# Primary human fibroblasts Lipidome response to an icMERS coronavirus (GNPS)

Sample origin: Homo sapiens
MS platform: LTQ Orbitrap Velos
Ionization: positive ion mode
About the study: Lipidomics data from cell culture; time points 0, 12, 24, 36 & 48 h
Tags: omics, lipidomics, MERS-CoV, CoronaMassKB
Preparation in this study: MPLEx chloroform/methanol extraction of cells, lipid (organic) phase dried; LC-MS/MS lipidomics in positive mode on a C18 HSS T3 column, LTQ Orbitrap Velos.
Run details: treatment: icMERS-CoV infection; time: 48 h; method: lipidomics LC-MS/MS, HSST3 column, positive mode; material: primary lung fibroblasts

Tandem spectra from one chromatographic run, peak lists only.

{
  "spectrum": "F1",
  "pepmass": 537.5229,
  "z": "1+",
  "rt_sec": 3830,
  "Mz": [141.074, 155.182, 169.202, 225.259, 263.319, 281.232, 282.211, 297.289, 299.320, 501.598, 504.234, 509.679, 518.685, 520.013],
  "rel": [50, 42, 44, 64, 58, 439, 248, 83, 65, 46, 236, 59, 156, 999]
}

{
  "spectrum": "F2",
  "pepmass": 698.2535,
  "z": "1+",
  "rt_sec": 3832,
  "Mz": [149.045, 167.055, 207.032, 221.084, 225.042, 239.094, 281.051, 295.102, 299.061, 311.294, 312.297, 313.113, 355.069, 369.121],
  "rel": [669, 192, 71, 999, 912, 641, 313, 360, 531, 180, 150, 72, 109, 155]
}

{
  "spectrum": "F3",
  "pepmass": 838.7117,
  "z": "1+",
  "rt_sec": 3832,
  "Mz": [146.981, 184.073, 655.549, 655.629, 773.539],
  "rel": [120, 999, 48, 46, 49]
}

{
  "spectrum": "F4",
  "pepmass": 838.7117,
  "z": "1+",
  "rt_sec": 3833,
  "Mz": [184.054, 653.683, 655.728, 658.811, 697.706, 761.738, 778.809, 779.727, 791.677, 820.957, 821.873],
  "rel": [154, 210, 128, 43, 107, 128, 63, 999, 318, 283, 44]
}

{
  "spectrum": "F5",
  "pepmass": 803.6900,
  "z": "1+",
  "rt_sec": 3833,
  "Mz": [184.022, 185.013, 185.990, 785.824],
  "rel": [999, 197, 56, 296]
}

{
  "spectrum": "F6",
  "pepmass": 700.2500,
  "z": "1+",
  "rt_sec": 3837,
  "Mz": [149.045, 167.055, 221.084, 222.084, 223.080, 225.042, 226.043, 227.039, 239.094, 241.091, 281.051, 295.102, 299.061, 301.058],
  "rel": [804, 255, 999, 247, 292, 896, 222, 281, 652, 218, 240, 331, 416, 273]
}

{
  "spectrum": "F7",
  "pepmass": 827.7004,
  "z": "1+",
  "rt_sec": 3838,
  "Mz": [184.034, 686.780, 768.720, 809.791],
  "rel": [999, 220, 57, 429]
}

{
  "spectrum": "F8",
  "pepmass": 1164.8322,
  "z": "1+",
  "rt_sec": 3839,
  "Mz": [562.570, 582.378, 590.691, 866.788, 1035.065, 1036.592, 1105.285, 1106.068, 1106.991, 1120.712, 1131.411, 1132.949, 1145.119, 1147.043],
  "rel": [379, 193, 216, 154, 186, 199, 194, 178, 160, 250, 239, 178, 192, 999]
}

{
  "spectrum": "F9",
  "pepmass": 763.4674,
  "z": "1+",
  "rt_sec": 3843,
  "Mz": [184.103, 185.056, 186.028, 322.087, 389.479, 408.498, 579.728, 623.712, 640.739, 745.851, 746.966, 747.676],
  "rel": [999, 278, 61, 169, 122, 816, 68, 219, 295, 130, 423, 293]
}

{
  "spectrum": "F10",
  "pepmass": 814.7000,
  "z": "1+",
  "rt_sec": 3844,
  "Mz": [184.042, 184.968, 629.673, 634.785, 673.868, 796.820],
  "rel": [999, 96, 177, 93, 72, 724]
}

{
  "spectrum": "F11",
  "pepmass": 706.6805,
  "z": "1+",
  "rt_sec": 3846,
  "Mz": [184.035, 565.662, 579.431, 580.456, 630.732, 646.782, 648.663, 650.693, 670.927, 671.785, 687.938, 688.801, 689.866],
  "rel": [999, 379, 286, 256, 324, 52, 516, 43, 44, 78, 108, 438, 212]
}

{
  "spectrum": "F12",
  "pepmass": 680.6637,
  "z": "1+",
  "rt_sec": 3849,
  "Mz": [381.421, 383.427, 407.476, 568.409, 575.718, 593.866, 603.678, 604.773, 622.637, 624.635, 644.850, 645.785, 662.738, 663.675],
  "rel": [57, 183, 97, 55, 158, 239, 48, 89, 289, 167, 75, 108, 999, 315]
}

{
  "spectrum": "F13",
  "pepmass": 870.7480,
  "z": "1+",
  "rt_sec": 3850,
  "Mz": [184.011, 632.807, 650.692, 685.691, 790.565, 794.815, 807.716, 811.047, 811.798, 812.805, 851.902, 852.902, 853.910],
  "rel": [108, 129, 134, 185, 68, 999, 96, 58, 189, 637, 46, 228, 44]
}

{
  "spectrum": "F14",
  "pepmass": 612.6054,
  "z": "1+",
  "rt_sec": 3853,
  "Mz": [264.317, 264.958, 366.450, 594.763],
  "rel": [999, 71, 61, 77]
}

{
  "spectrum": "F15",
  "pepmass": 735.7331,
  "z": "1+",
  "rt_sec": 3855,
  "Mz": [184.051, 185.007, 593.673, 594.709, 648.734, 652.770, 675.873, 716.954, 717.836, 718.891],
  "rel": [999, 147, 76, 760, 88, 57, 46, 93, 209, 73]
}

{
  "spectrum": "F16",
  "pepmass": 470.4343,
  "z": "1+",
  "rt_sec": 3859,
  "Mz": [469.792, 470.564],
  "rel": [168, 999]
}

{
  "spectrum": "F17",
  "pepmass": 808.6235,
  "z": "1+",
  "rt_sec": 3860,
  "Mz": [146.981, 184.073, 264.268, 266.283, 278.283, 296.294, 350.377, 361.273, 448.354],
  "rel": [44, 999, 96, 52, 470, 48, 46, 129, 49]
}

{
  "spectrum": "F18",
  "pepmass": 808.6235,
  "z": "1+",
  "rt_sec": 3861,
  "Mz": [184.059, 278.334, 361.329, 448.423, 449.048, 628.773, 646.771, 749.673, 790.775],
  "rel": [62, 87, 162, 999, 66, 257, 61, 84, 185]
}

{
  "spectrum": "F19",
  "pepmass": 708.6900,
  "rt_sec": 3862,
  "Mz": [184.073, 185.076, 186.077, 607.389],
  "rel": [999, 260, 133, 72]
}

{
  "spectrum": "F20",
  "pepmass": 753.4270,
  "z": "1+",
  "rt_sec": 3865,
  "Mz": [340.056, 361.429, 379.420, 392.359, 393.351, 697.667, 735.139, 736.322],
  "rel": [204, 370, 999, 64, 57, 144, 50, 488]
}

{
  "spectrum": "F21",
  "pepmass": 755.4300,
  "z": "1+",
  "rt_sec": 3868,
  "Mz": [340.083, 341.124, 342.095, 361.356, 363.427, 379.445, 381.400, 614.751, 624.831, 696.750, 698.705, 736.830, 738.292, 738.949],
  "rel": [99, 75, 100, 304, 206, 834, 631, 120, 63, 50, 67, 70, 999, 45]
}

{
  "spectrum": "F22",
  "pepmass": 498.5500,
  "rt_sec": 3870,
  "Mz": [268.428, 269.421, 297.500, 479.791],
  "rel": [127, 158, 137, 999]
}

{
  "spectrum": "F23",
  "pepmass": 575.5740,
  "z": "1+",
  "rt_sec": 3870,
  "Mz": [252.281, 253.210, 281.269, 295.255, 309.321, 323.288, 337.307, 351.360, 365.392, 393.431, 407.419, 435.477, 449.516, 557.658],
  "rel": [138, 141, 132, 150, 178, 181, 152, 165, 190, 156, 169, 139, 134, 999]
}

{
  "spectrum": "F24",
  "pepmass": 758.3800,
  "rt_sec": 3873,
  "Mz": [184.073, 299.061, 339.289, 367.320, 415.036, 758.381],
  "rel": [999, 75, 112, 41, 43, 374]
}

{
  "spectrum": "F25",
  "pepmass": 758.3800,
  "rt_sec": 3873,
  "Mz": [184.069, 281.073, 339.396, 341.048, 355.138, 367.401, 392.414, 420.379, 429.126, 448.436, 503.153, 698.690, 739.879, 740.783],
  "rel": [999, 859, 177, 137, 132, 110, 387, 965, 505, 161, 987, 116, 222, 438]
}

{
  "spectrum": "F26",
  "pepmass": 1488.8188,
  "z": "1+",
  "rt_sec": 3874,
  "Mz": [605.627, 887.607, 1012.994, 1042.690, 1052.158, 1144.233, 1193.388, 1201.225, 1220.284, 1343.235, 1414.442, 1428.265, 1457.333, 1471.444],
  "rel": [299, 360, 357, 294, 445, 281, 282, 436, 354, 319, 457, 308, 356, 999]
}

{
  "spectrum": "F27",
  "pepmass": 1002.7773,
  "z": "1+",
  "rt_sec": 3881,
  "Mz": [106.886, 182.194, 184.073, 224.978, 249.005, 265.989, 266.988, 456.816, 463.434, 532.352, 533.357, 796.664, 970.554, 987.672],
  "rel": [54, 47, 177, 132, 54, 112, 999, 46, 65, 84, 101, 56, 56, 54]
}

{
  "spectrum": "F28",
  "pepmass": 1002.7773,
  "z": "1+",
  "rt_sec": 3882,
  "Mz": [532.587, 550.653, 629.638, 660.860, 678.794, 770.839, 813.103, 870.944, 943.075, 971.032, 984.975, 985.916, 986.794],
  "rel": [48, 46, 41, 334, 65, 46, 40, 53, 55, 81, 999, 131, 46]
}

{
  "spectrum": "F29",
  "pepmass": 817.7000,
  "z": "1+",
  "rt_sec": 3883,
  "Mz": [184.011, 185.008, 186.024, 799.919],
  "rel": [999, 246, 75, 349]
}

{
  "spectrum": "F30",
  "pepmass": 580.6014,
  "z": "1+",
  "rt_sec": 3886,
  "Mz": [167.087, 313.355, 506.661, 527.599, 534.770, 545.614, 561.675, 562.692, 563.643],
  "rel": [42, 73, 47, 97, 59, 999, 69, 309, 441]
}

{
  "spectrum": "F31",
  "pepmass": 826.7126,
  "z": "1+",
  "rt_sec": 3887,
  "Mz": [184.029, 184.982, 646.876, 685.736, 766.991, 767.699, 768.707, 783.738, 797.546, 808.819, 809.784, 817.800],
  "rel": [946, 70, 127, 999, 80, 596, 59, 189, 44, 995, 68, 50]
}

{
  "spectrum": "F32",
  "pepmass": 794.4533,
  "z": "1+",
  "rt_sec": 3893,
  "Mz": [184.073, 252.268, 264.268, 282.278, 616.636],
  "rel": [360, 118, 999, 110, 43]
}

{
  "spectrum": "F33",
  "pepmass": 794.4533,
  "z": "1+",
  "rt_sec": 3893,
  "Mz": [184.019, 264.285, 602.739, 614.748, 616.734, 632.748, 653.643, 670.705, 735.734],
  "rel": [55, 488, 45, 999, 166, 305, 76, 56, 50]
}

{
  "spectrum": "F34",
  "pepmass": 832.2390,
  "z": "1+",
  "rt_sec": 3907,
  "Mz": [149.044, 184.073, 221.083, 225.042, 239.094, 281.050, 285.009, 299.061, 300.061, 341.017, 355.069, 356.069, 359.027, 415.035],
  "rel": [423, 316, 466, 266, 304, 340, 341, 575, 148, 156, 999, 331, 312, 220]
}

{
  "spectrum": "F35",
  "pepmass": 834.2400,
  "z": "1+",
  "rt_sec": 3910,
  "Mz": [149.044, 184.073, 221.084, 225.042, 239.094, 281.051, 285.009, 299.061, 300.062, 301.058, 355.069, 356.070, 357.067, 359.028],
  "rel": [633, 340, 556, 325, 398, 376, 342, 608, 213, 250, 999, 483, 673, 289]
}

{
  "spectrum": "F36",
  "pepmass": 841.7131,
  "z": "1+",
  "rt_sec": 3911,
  "Mz": [184.003, 656.759, 764.776, 781.774, 782.816, 794.643, 823.828],
  "rel": [999, 61, 45, 219, 239, 48, 556]
}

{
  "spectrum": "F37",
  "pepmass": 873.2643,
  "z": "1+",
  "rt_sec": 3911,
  "Mz": [146.981, 184.073, 185.076, 246.090, 274.968, 689.582, 761.510, 813.577, 814.573],
  "rel": [134, 999, 57, 42, 55, 111, 44, 92, 58]
}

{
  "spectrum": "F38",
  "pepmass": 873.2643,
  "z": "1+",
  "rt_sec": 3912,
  "Mz": [184.079, 599.628, 687.734, 688.800, 812.890, 813.766, 814.767, 817.683, 829.047, 837.048, 840.850, 854.978, 855.972],
  "rel": [49, 113, 204, 61, 166, 999, 522, 86, 43, 78, 54, 689, 299]
}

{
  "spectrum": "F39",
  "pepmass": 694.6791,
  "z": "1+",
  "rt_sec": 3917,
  "Mz": [618.696, 631.693, 636.696, 648.872, 658.807, 659.819, 675.881, 676.777, 677.764],
  "rel": [73, 53, 451, 40, 91, 119, 145, 950, 999]
}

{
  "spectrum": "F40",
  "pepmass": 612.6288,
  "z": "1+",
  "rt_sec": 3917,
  "Mz": [191.152, 262.276, 264.289, 355.132, 356.113, 357.099, 547.784, 554.646, 559.771, 577.641, 579.156, 593.785, 594.865, 595.719],
  "rel": [105, 439, 214, 552, 365, 999, 63, 64, 76, 78, 89, 95, 433, 120]
}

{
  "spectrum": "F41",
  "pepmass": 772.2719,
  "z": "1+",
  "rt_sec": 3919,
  "Mz": [147.065, 149.044, 167.055, 184.073, 207.031, 221.084, 225.042, 239.094, 281.050, 295.102, 299.061, 313.113, 355.069, 369.121],
  "rel": [40, 584, 166, 957, 55, 999, 810, 636, 296, 341, 502, 66, 124, 141]
}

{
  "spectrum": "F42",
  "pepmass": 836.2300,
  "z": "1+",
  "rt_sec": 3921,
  "Mz": [149.045, 184.073, 221.084, 239.094, 299.061, 301.058, 355.069, 356.069, 357.067, 358.067, 361.025, 652.598, 653.603, 776.592],
  "rel": [260, 999, 192, 143, 184, 189, 232, 206, 410, 188, 147, 616, 179, 170]
}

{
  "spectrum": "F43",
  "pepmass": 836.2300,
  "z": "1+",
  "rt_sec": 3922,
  "Mz": [184.094, 281.174, 282.152, 283.083, 355.129, 356.131, 357.135, 358.173, 359.122, 431.245, 507.284, 776.778, 777.792, 818.978],
  "rel": [101, 99, 89, 78, 311, 353, 623, 231, 176, 91, 106, 999, 617, 168]
}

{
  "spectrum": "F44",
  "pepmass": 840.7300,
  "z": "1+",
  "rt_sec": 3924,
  "Mz": [146.981, 184.073, 185.076, 656.624, 657.630, 775.540, 781.623],
  "rel": [126, 999, 54, 71, 395, 55, 235]
}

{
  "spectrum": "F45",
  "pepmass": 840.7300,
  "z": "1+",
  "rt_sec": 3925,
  "Mz": [184.034, 655.687, 763.668, 780.876, 781.747, 793.803, 822.909],
  "rel": [62, 206, 56, 137, 999, 127, 235]
}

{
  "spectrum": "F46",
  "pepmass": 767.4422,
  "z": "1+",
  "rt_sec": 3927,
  "Mz": [340.054, 375.439, 393.430, 586.767, 625.800, 626.730, 636.842, 707.616, 711.670, 748.844, 749.795, 750.524],
  "rel": [148, 337, 999, 45, 46, 165, 50, 47, 189, 85, 324, 355]
}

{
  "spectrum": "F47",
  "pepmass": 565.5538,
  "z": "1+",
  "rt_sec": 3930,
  "Mz": [169.138, 253.258, 281.332, 282.318, 297.309, 299.351, 309.344, 310.307, 327.363, 536.678, 537.702, 546.700, 547.651, 548.552],
  "rel": [110, 232, 562, 127, 255, 204, 999, 136, 242, 530, 495, 334, 695, 114]
}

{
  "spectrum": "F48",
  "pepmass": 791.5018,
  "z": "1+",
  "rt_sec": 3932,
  "Mz": [184.068, 185.067, 322.029, 417.494, 435.486, 605.714, 606.665, 650.698, 772.810, 774.049, 774.662],
  "rel": [350, 66, 138, 382, 746, 130, 999, 41, 86, 147, 122]
}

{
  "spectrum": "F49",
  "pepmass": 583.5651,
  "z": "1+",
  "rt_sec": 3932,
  "Mz": [229.126, 313.293, 527.514, 537.812, 547.697, 548.747, 564.881, 565.683, 566.659],
  "rel": [74, 118, 123, 57, 44, 148, 223, 999, 332]
}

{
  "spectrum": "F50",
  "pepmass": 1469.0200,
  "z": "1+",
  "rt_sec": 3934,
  "Mz": [853.757, 869.649, 871.634, 879.717, 886.956, 895.726, 896.559, 897.547, 987.770, 1365.488, 1390.510, 1433.138, 1451.246, 1452.322],
  "rel": [274, 307, 275, 324, 259, 780, 382, 256, 234, 258, 224, 239, 999, 281]
}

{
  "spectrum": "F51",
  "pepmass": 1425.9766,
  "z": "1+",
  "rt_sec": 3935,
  "Mz": [802.977, 825.631, 837.868, 847.633, 849.691, 851.707, 865.610, 1365.097, 1366.278, 1382.153, 1394.322, 1407.432, 1408.425, 1409.381],
  "rel": [491, 466, 374, 353, 769, 999, 759, 467, 446, 360, 623, 988, 735, 495]
}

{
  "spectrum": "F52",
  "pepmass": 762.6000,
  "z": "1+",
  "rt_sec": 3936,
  "Mz": [184.038, 185.006, 577.718, 621.728, 743.849, 744.826],
  "rel": [999, 92, 73, 78, 43, 89]
}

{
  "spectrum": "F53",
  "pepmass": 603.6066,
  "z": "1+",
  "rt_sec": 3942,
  "Mz": [252.297, 253.270, 379.430, 393.478, 407.459, 421.476, 435.524, 449.529, 463.528, 477.537, 491.585, 505.665, 567.720, 585.743],
  "rel": [189, 107, 92, 89, 104, 122, 114, 101, 146, 126, 106, 107, 105, 999]
}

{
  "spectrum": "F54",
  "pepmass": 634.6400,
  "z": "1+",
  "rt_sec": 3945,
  "Mz": [264.294, 265.280, 266.259, 282.283, 283.288, 369.456, 603.743, 604.742, 615.781, 616.726],
  "rel": [323, 400, 135, 53, 62, 43, 45, 140, 330, 999]
}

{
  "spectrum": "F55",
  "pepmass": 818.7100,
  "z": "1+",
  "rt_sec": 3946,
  "Mz": [184.098, 185.086, 186.048, 677.702, 800.919],
  "rel": [999, 166, 58, 82, 251]
}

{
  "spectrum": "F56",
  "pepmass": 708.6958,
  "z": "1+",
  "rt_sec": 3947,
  "Mz": [184.085, 409.409, 411.443, 603.684, 621.834, 632.757, 650.741, 651.675, 652.654, 663.609, 673.808, 689.879, 690.791, 691.788],
  "rel": [132, 309, 117, 256, 146, 537, 999, 230, 191, 117, 167, 131, 576, 646]
}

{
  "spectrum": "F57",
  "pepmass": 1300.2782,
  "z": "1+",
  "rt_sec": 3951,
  "Mz": [597.529, 673.772, 693.577, 701.786, 704.766, 1019.229, 1084.211, 1168.727, 1198.463, 1201.212, 1240.147, 1268.328, 1282.136, 1283.121],
  "rel": [389, 228, 294, 268, 178, 208, 175, 178, 185, 167, 391, 292, 999, 433]
}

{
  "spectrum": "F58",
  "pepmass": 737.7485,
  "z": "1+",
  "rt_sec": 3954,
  "Mz": [106.888, 121.101, 180.155, 184.073, 185.077, 186.076, 217.121, 244.276, 454.176, 625.473, 645.827, 681.535, 694.927, 729.236],
  "rel": [70, 80, 61, 999, 303, 245, 97, 62, 64, 101, 64, 329, 64, 57]
}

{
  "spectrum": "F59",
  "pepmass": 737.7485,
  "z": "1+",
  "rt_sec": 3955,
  "Mz": [184.099, 632.740, 639.779, 650.849, 661.765, 674.691, 677.665, 679.779, 681.787, 701.876, 702.785, 703.767, 719.773, 720.836],
  "rel": [94, 123, 73, 118, 45, 67, 94, 146, 422, 50, 817, 60, 999, 576]
}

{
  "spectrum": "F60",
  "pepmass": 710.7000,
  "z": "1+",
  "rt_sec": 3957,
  "Mz": [95.085, 109.101, 121.101, 123.117, 204.101, 352.393, 597.441, 598.444, 652.660, 653.503, 654.507],
  "rel": [42, 61, 48, 40, 48, 46, 47, 275, 169, 87, 999]
}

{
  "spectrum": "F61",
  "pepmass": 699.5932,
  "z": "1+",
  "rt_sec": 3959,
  "Mz": [357.357, 375.348, 429.373, 430.045, 447.408, 681.137, 681.756],
  "rel": [467, 145, 999, 42, 41, 63, 473]
}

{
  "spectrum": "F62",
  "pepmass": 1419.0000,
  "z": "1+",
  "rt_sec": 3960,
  "Mz": [780.142, 824.392, 839.554, 932.002, 974.088, 1058.581, 1211.309, 1307.424, 1358.453, 1359.497, 1360.369, 1387.374, 1400.697, 1401.496],
  "rel": [415, 272, 290, 266, 247, 262, 346, 366, 325, 569, 437, 282, 999, 601]
}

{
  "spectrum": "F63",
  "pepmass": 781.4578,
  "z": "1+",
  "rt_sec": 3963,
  "Mz": [340.056, 389.476, 407.458, 764.367],
  "rel": [134, 428, 999, 367]
}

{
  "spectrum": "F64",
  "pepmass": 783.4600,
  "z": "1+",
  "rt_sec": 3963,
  "Mz": [184.184, 340.097, 341.031, 342.137, 407.498, 410.454, 599.763, 642.648, 723.692, 724.790, 726.776, 765.053, 765.992, 766.715],
  "rel": [88, 216, 110, 218, 999, 51, 69, 65, 163, 161, 42, 146, 349, 650]
}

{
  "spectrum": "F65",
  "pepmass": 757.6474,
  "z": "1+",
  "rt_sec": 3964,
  "Mz": [184.013, 505.452, 616.816, 640.787, 645.646, 672.871, 697.712, 698.668, 699.696, 721.904, 725.739, 738.821, 739.809, 740.794],
  "rel": [85, 94, 132, 69, 80, 81, 134, 136, 556, 98, 96, 204, 999, 158]
}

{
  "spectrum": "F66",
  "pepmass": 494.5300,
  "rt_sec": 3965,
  "Mz": [493.939, 494.661],
  "rel": [103, 999]
}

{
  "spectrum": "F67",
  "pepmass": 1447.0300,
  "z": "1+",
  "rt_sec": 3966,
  "Mz": [574.643, 848.591, 850.619, 853.515, 854.622, 871.608, 872.538, 873.593, 874.584, 897.637, 899.914, 900.650, 1387.468, 1429.312],
  "rel": [224, 311, 228, 356, 514, 672, 999, 220, 489, 215, 310, 444, 454, 834]
}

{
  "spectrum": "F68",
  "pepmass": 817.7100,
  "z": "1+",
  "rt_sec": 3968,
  "Mz": [184.039, 185.031, 186.025, 676.771, 799.896],
  "rel": [999, 138, 47, 61, 312]
}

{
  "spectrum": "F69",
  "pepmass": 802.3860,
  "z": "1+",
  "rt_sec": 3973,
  "Mz": [184.038, 185.029, 661.759, 759.596, 783.903, 784.917],
  "rel": [999, 47, 340, 50, 289, 161]
}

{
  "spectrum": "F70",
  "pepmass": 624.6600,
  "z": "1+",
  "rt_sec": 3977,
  "Mz": [267.326, 268.319, 588.806, 605.842, 606.808],
  "rel": [202, 189, 134, 352, 999]
}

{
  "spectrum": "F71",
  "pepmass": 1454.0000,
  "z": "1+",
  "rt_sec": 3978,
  "Mz": [602.765, 604.652, 849.769, 850.682, 851.671, 852.692, 876.780, 877.699, 878.741, 879.587, 891.791, 1422.331, 1435.640, 1436.517],
  "rel": [454, 371, 471, 488, 946, 426, 999, 933, 526, 907, 340, 357, 350, 807]
}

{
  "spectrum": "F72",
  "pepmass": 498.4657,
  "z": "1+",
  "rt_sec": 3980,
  "Mz": [497.548, 498.209, 498.242, 498.275, 498.310, 498.337, 498.465, 498.548, 498.678, 498.711, 498.746],
  "rel": [144, 5, 5, 6, 6, 5, 999, 36, 6, 5, 5]
}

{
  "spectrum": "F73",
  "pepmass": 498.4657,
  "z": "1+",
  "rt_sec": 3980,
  "Mz": [479.754],
  "rel": [999]
}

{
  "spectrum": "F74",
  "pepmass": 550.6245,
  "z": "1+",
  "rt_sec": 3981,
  "Mz": [284.294, 300.326],
  "rel": [999, 93]
}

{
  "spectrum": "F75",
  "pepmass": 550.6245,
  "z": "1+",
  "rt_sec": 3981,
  "Mz": [300.371, 532.716],
  "rel": [894, 999]
}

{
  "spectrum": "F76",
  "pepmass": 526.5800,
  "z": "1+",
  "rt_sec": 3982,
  "Mz": [507.876, 508.857, 526.572],
  "rel": [327, 20, 999]
}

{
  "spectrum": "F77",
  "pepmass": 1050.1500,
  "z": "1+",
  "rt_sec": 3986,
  "Mz": [524.575, 525.578, 526.582],
  "rel": [501, 999, 513]
}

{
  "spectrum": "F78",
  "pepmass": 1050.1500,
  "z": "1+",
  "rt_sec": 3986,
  "Mz": [524.794, 525.706, 526.633],
  "rel": [572, 999, 463]
}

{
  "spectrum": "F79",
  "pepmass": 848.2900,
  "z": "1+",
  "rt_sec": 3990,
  "Mz": [149.044, 167.055, 184.073, 185.076, 221.084, 222.084, 223.080, 225.042, 226.042, 227.038, 239.094, 281.050, 295.102, 299.061],
  "rel": [351, 104, 999, 117, 464, 100, 112, 405, 117, 89, 310, 122, 101, 201]
}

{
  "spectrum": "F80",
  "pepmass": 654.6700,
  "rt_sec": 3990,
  "Mz": [266.283, 267.287, 268.288, 284.294, 285.297, 286.300, 302.304, 303.308, 369.391, 598.444, 618.642, 636.654],
  "rel": [84, 111, 42, 168, 208, 92, 46, 78, 60, 53, 54, 999]
}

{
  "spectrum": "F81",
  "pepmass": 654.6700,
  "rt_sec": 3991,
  "Mz": [635.880, 636.793],
  "rel": [333, 999]
}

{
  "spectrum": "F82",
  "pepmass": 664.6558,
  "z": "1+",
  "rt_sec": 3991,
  "Mz": [552.438, 607.014, 607.778, 608.524, 629.673, 646.789, 647.747],
  "rel": [107, 41, 162, 999, 139, 322, 93]
}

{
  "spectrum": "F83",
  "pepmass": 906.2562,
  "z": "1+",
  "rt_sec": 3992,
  "Mz": [149.044, 167.055, 184.073, 221.083, 225.042, 239.094, 281.050, 285.009, 299.061, 341.017, 355.069, 359.027, 415.036, 429.088],
  "rel": [376, 109, 999, 459, 336, 266, 228, 228, 369, 329, 740, 644, 134, 266]
}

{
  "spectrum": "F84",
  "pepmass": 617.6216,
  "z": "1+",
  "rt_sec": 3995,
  "Mz": [267.258, 295.250, 309.297, 323.326, 337.361, 365.387, 379.380, 393.410, 407.440, 435.462, 491.584, 561.642, 571.703, 599.725],
  "rel": [113, 101, 119, 112, 108, 137, 107, 120, 111, 105, 96, 96, 94, 999]
}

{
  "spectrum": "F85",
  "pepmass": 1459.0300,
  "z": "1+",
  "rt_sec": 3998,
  "Mz": [606.945, 641.628, 643.482, 830.875, 869.422, 880.100, 898.867, 1275.307, 1399.417, 1400.459, 1423.605, 1440.552, 1441.446, 1442.443],
  "rel": [359, 256, 365, 375, 254, 246, 239, 271, 308, 244, 405, 977, 999, 524]
}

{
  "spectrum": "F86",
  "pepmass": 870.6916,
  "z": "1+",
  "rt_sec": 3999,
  "Mz": [184.042, 685.742, 810.952, 811.869, 812.981, 827.818, 838.959, 852.011, 852.970],
  "rel": [999, 102, 75, 114, 76, 51, 45, 156, 441]
}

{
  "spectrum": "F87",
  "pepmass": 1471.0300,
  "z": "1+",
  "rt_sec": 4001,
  "Mz": [600.782, 846.898, 853.760, 867.648, 869.694, 870.779, 871.713, 872.945, 894.647, 897.760, 899.729, 1412.906, 1439.552, 1453.543],
  "rel": [484, 522, 630, 717, 871, 719, 764, 633, 566, 999, 654, 507, 788, 683]
}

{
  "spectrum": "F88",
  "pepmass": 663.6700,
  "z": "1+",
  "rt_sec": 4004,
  "Mz": [383.140, 439.203, 495.265, 551.328],
  "rel": [64, 420, 999, 191]
}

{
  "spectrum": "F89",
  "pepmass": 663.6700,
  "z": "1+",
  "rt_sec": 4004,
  "Mz": [551.420, 607.479, 645.799],
  "rel": [144, 999, 75]
}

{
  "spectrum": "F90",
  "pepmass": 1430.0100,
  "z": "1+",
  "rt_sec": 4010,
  "Mz": [566.801, 601.772, 821.921, 850.956, 851.758, 852.679, 854.729, 1125.501, 1146.132, 1370.467, 1393.419, 1394.362, 1411.492, 1412.443],
  "rel": [168, 157, 266, 326, 147, 223, 189, 157, 242, 514, 208, 160, 289, 999]
}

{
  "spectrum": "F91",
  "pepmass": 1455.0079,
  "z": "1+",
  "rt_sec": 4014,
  "Mz": [604.698, 849.833, 850.646, 851.498, 852.615, 853.623, 865.605, 877.745, 878.808, 879.709, 880.746, 881.661, 1437.601, 1438.457],
  "rel": [369, 336, 432, 470, 999, 722, 354, 489, 746, 559, 855, 551, 426, 581]
}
